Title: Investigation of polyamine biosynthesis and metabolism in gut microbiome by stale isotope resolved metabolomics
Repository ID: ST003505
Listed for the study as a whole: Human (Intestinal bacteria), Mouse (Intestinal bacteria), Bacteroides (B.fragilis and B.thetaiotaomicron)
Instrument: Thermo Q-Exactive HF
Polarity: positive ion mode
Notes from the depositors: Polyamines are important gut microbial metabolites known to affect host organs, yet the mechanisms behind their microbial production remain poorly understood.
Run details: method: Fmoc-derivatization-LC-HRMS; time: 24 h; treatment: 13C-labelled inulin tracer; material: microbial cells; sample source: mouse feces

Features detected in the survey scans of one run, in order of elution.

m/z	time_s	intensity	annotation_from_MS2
223.063	34	7.3e6
158.003	34	6.0e6
99.081	35	9.7e6
89.060	35	4.6e6
101.060	36	7.3e6
297.082	36	4.8e6
101.060	37	7.1e6
89.060	37	4.5e6
99.081	38	9.6e6
299.061	38	5.4e6
107.049	38	2.0e7
153.127	39	4.4e6
90.977	41	5.2e6
220.934	42	3.9e6
288.922	42	8.9e6
301.141	44	1.1e7
393.083	44	5.3e6
155.068	44	8.9e6
90.977	46	7.7e7
940.818	46	4.0e6
872.830	47	5.0e6
838.837	47	2.5e7
906.824	47	1.6e7
974.811	47	1.1e7
668.869	47	4.6e6
226.951	48	3.0e8
430.913	48	8.7e7
158.964	48	8.5e7
362.926	48	6.7e7
498.901	48	4.6e7
566.888	48	3.9e7
702.862	48	3.6e7
634.875	48	3.2e7
770.850	48	2.8e7
294.939	48	1.6e7
736.856	48	6.7e6
804.843	48	6.0e6
90.977	49	7.8e7
118.086	49	4.5e6
104.071	51	9.4e6	C4H10NO2+
118.086	51	6.8e6
136.062	52	4.1e6
178.009	53	3.7e6
295.973	53	1.1e7
202.180	53	6.7e6	4-Hydroxy-1-(2-hydroxyethyl)-2,2,6,6-tetramethylpiperidine, C11H23NO2 [M+H]+
235.119	54	4.0e6
364.994	54	5.1e6
101.060	54	4.6e6
104.050	55	4.6e6
124.039	55	4.5e6	C6H6NO2+
101.060	56	5.2e6
571.024	57	2.0e7
708.033	57	5.3e6
159.998	57	2.0e8
434.015	57	3.6e7
130.050	57	3.9e6
104.050	58	5.1e6
101.060	58	5.5e6
297.007	59	3.9e7
124.039	59	7.2e6	C6H6NO2+
171.149	60	1.1e7	C9H19N2O+
130.050	60	3.8e6
255.019	60	3.9e6
268.104	61	2.0e7
273.029	61	3.8e6
104.050	61	5.5e6
116.034	62	2.5e7
101.060	62	5.8e6
89.060	62	3.6e6
182.081	65	3.6e6
130.050	65	1.2e7
86.097	66	9.4e6
156.138	66	7.1e6
101.060	66	5.7e6
104.050	66	5.4e6
254.161	67	1.9e7
86.097	67	1.2e7
132.102	67	2.9e7
170.042	68	1.9e7	C5H9NNaO4+
251.150	68	4.7e6
115.039	69	2.5e7
170.042	69	2.3e7	C5H9NNaO4+
101.024	69	4.1e6
101.060	71	5.6e6
247.115	71	3.9e6
107.049	73	1.4e7
104.050	73	5.7e6
154.047	75	3.9e6
101.060	76	6.1e6
201.160	77	3.9e6	C10H21N2O2+
169.097	81	4.8e6
166.086	82	3.7e7	C9H12NO2+
120.081	82	3.2e7	C8H10N+
227.102	86	3.7e6
101.060	88	6.3e6
144.081	88	4.5e6
187.144	89	5.5e6
89.060	89	4.0e6
231.170	91	2.0e7
299.061	91	4.4e6
229.154	92	5.0e6
101.060	101	6.0e6
89.060	103	3.8e6
107.049	109	1.2e7
107.049	111	1.2e7
223.063	113	7.0e6
107.049	116	1.3e7
104.050	116	5.8e6
297.082	118	4.4e6
158.003	119	3.6e6
101.060	125	6.2e6
107.049	128	1.3e7
229.118	130	8.0e6	C10H17N2O4+
316.211	131	3.6e6	C16H30NO5+
107.049	143	1.3e7
261.123	151	1.5e7	cyclo(tyrosyl-prolyl), C14H16N2O3 [M+H]+
115.039	153	3.6e6
89.060	154	4.0e6
99.081	159	7.6e6
114.092	160	8.3e6
107.049	163	1.3e7
261.123	167	1.3e7	cyclo(tyrosyl-prolyl), C14H16N2O3 [M+H]+
89.060	168	4.0e6
197.128	171	1.3e7
89.060	173	4.0e6
104.050	173	5.3e6
99.081	174	7.4e6
107.049	178	1.3e7
316.211	178	1.2e7	C16H30NO5+
107.049	188	1.3e7
258.984	191	4.1e6	C8H7N2O4S2+
229.100	195	6.0e6
107.049	196	1.3e7
243.134	199	3.7e6	C11H19N2O4+
385.244	204	9.6e6	C18H33N4O5+
114.092	205	5.3e6
300.216	207	3.6e6
99.081	224	7.5e6
104.050	224	4.9e6
326.705	226	4.3e6
243.134	231	1.1e7	C11H19N2O4+
475.222	238	3.7e6	C20H35N4O7S+
99.081	240	7.7e6
101.060	241	6.1e6
89.060	241	3.9e6
491.286	244	1.4e7	C25H39N4O6+
238.107	244	3.8e6	C12H16NO4+
211.144	245	1.2e7
107.049	246	1.3e7
99.081	246	7.8e6
277.118	252	4.1e6
198.128	253	2.8e7	C14H16N+
104.050	254	4.7e6
242.154	257	4.9e7	C16H20NO+
211.144	257	5.3e6
104.050	260	3.8e6
376.223	261	6.0e6
245.128	262	2.4e7
496.276	263	6.2e6
505.302	263	5.0e6
430.243	265	6.2e6
345.220	268	1.6e7
376.186	268	5.6e6
751.365	269	3.9e6
104.050	270	4.3e6
107.049	273	1.2e7
379.707	274	9.4e6
104.050	277	4.1e6
245.128	279	1.3e7
530.297	281	3.7e6
130.159	283	1.2e8	C8H20N+
107.049	286	1.3e7
550.792	286	5.4e6
104.050	286	4.4e6
135.080	294	1.5e7	C9H11O+
299.148	295	1.3e7
165.076	295	1.0e7	C6H13O5+
344.206	295	7.9e6	C17H30NO6+
99.081	301	7.2e6
104.050	301	3.8e6
89.060	302	3.9e6
562.821	303	9.3e6
179.118	304	3.9e6	C10H15N2O+
445.244	307	4.4e6
481.752	307	6.0e6
101.060	307	5.6e6
101.060	310	5.4e6
101.060	314	5.4e6
378.144	320	5.0e7
130.159	321	1.4e8	C8H20N+
369.180	326	8.6e6
387.137	326	6.8e6
101.060	326	5.9e6
89.060	326	3.7e6
488.229	329	5.0e6
101.060	331	5.4e6
397.186	332	1.3e8
99.081	333	7.7e6
101.060	334	5.5e6
369.180	338	5.8e6
456.212	339	5.1e6	C24H30N3O6+
470.228	342	6.7e6	C25H32N3O6+
101.060	343	5.3e6
355.165	345	1.2e7
280.136	346	1.0e7
104.050	352	3.7e6
101.060	352	5.7e6
89.060	353	3.6e6
468.249	353	1.6e7
179.085	355	1.2e7
369.180	355	2.4e8
374.197	355	6.7e6
373.194	355	5.0e6
668.310	355	4.3e6
101.060	356	5.7e6
101.060	359	5.5e6
611.307	359	3.8e6	C32H43N4O8+
89.060	359	3.6e6
195.080	360	3.6e6	C14H11O+
101.060	361	5.6e6
463.099	362	8.5e7
101.060	363	5.3e6
482.264	365	9.5e6
101.060	366	5.7e6
104.050	366	4.1e6
89.060	366	3.7e6
495.071	375	2.1e7
101.060	377	5.8e6
89.060	377	3.8e6
101.060	383	5.5e6
101.060	389	5.7e6
101.060	391	5.5e6
89.060	393	3.7e6
101.060	396	5.9e6
527.043	396	6.7e6
226.180	397	9.6e6	C13H24NO2+
244.190	397	3.7e6
398.170	398	1.4e7
369.144	400	7.3e6
355.128	401	6.2e6
179.085	401	5.9e6
101.060	401	5.6e6
385.121	401	3.8e6
233.072	402	2.0e7
166.053	402	4.4e6
388.121	403	3.6e7
101.060	403	5.9e6
274.274	407	1.9e7
101.060	407	5.7e6
89.060	407	3.7e6
163.039	409	7.3e6
318.300	411	9.7e6
230.247	411	8.3e6
101.060	411	6.0e6
385.121	412	4.0e6
89.060	415	3.9e6
416.154	415	4.5e6
101.060	416	5.7e6
480.212	418	2.2e7
101.060	420	5.6e6
101.060	422	6.1e6
328.154	422	4.5e6	C19H22NO4+
106.050	422	4.3e6
89.060	422	4.0e6
107.049	422	1.3e7
99.081	422	8.0e6
400.269	423	4.8e6
207.122	423	8.3e6	C9H19O5+
355.211	423	5.0e6
171.101	423	4.4e6
288.289	424	4.3e7
106.050	424	6.2e6
328.117	424	5.4e6
244.263	425	4.2e6
101.060	426	6.0e6
344.131	427	4.3e6	C19H22NO3S+
100.040	428	5.9e6
100.040	429	6.1e6
355.128	429	8.4e6
377.110	430	3.7e6
192.050	432	6.2e6	C6H10NO6+
179.085	433	4.8e7
148.060	433	1.9e7	glutamic acid, C5H9NO4 [M+H]+
370.128	433	1.7e7
99.081	433	7.3e6
89.060	433	3.6e6
130.050	433	1.2e7
101.060	433	5.8e6
99.081	434	7.3e6
130.050	437	4.6e6
167.106	441	3.7e6	C10H15O2+
99.081	443	7.5e6
89.060	444	3.7e6
225.196	445	1.2e7
107.049	446	1.2e7
120.066	446	9.4e6
342.133	446	6.4e6
101.060	446	5.6e6
180.089	446	4.2e6
411.191	447	4.9e6	C23H27N2O5+
413.197	447	6.4e6
131.162	450	2.2e7
228.195	451	9.1e6	C13H26NO2+
101.060	452	5.4e6
337.154	453	4.4e6
99.081	454	7.4e6
416.115	455	5.0e6	C21H22NO6S+
116.034	456	6.0e6
89.060	456	4.0e6
353.185	458	3.9e6
101.024	459	6.7e6
355.192	459	5.9e6
711.217	460	1.7e7
356.112	460	3.7e8
373.139	460	2.1e8	C19H21N2O6+
178.077	460	2.9e7
256.096	460	1.0e7
375.145	460	6.0e6
179.085	461	1.5e9
78.019	461	4.2e7
312.122	461	1.7e7	C18H18NO4+
212.107	461	5.9e6
402.173	461	4.3e6
116.034	461	2.7e7
101.024	461	6.4e6
178.034	462	9.3e7
374.142	462	4.5e7
401.170	462	2.0e7
134.045	462	1.8e7	C4H8NO4+
181.092	462	1.4e7
379.097	462	6.8e6
194.096	462	4.6e6	C14H12N+
107.049	463	1.1e7
99.081	463	7.0e6
179.079	463	4.1e6
134.045	464	1.4e7	C4H8NO4+
101.060	464	5.5e6
158.154	466	3.5e7
378.094	466	3.0e7
394.068	466	4.3e6
99.081	470	7.4e6
316.320	471	6.1e6	C19H42NO2+
107.049	473	1.2e7
101.060	473	5.7e6
255.159	473	1.6e7	C14H23O4+
99.081	475	7.2e6
101.060	475	5.7e6
89.060	475	3.9e6
179.077	476	3.7e6
179.085	478	6.9e8
178.077	478	9.2e6
262.083	478	4.4e6
130.159	480	2.7e8	C8H20N+
182.081	480	1.2e7
136.076	480	5.4e6	C8H10NO+
404.149	480	4.6e6
134.045	480	5.6e6
179.093	481	5.0e6
179.092	481	3.8e6
335.108	482	5.8e6
101.060	482	5.2e6
90.055	483	1.6e7	C3H8NO2+
334.104	483	2.7e7
312.122	483	2.3e7	C18H18NO4+
134.045	483	1.4e7
329.149	483	8.0e6
99.081	484	7.3e6
131.162	486	2.3e7
99.081	486	7.2e6
473.137	487	6.9e6	C23H25N2O7S+
100.076	487	4.6e6
100.076	489	7.6e6
100.076	490	1.1e7
118.086	490	2.2e7	C5H12NO2+
340.154	490	4.4e7
362.135	490	1.6e7
162.076	490	5.4e6	C6H12NO4+
296.164	490	4.7e6	C19H22NO2+
100.076	491	1.1e7
385.211	491	5.3e6
101.060	491	8.7e6
226.122	497	1.8e7	C15H16NO+
101.060	502	5.3e6
99.081	504	7.2e6
160.060	505	1.9e7
114.055	505	5.3e6	C5H8NO2+
338.138	505	3.3e7	C20H20NO4+
116.071	505	2.3e7
360.120	505	8.2e6	C20H19NNaO4+
383.196	505	4.2e6
101.060	507	5.6e6
209.059	510	4.3e6
130.159	511	3.0e8	C8H20N+
197.059	511	1.5e7
116.034	512	1.7e7
187.111	512	3.6e6
392.110	512	4.3e7
408.084	512	5.7e6
87.044	516	2.6e7
415.186	516	1.8e7
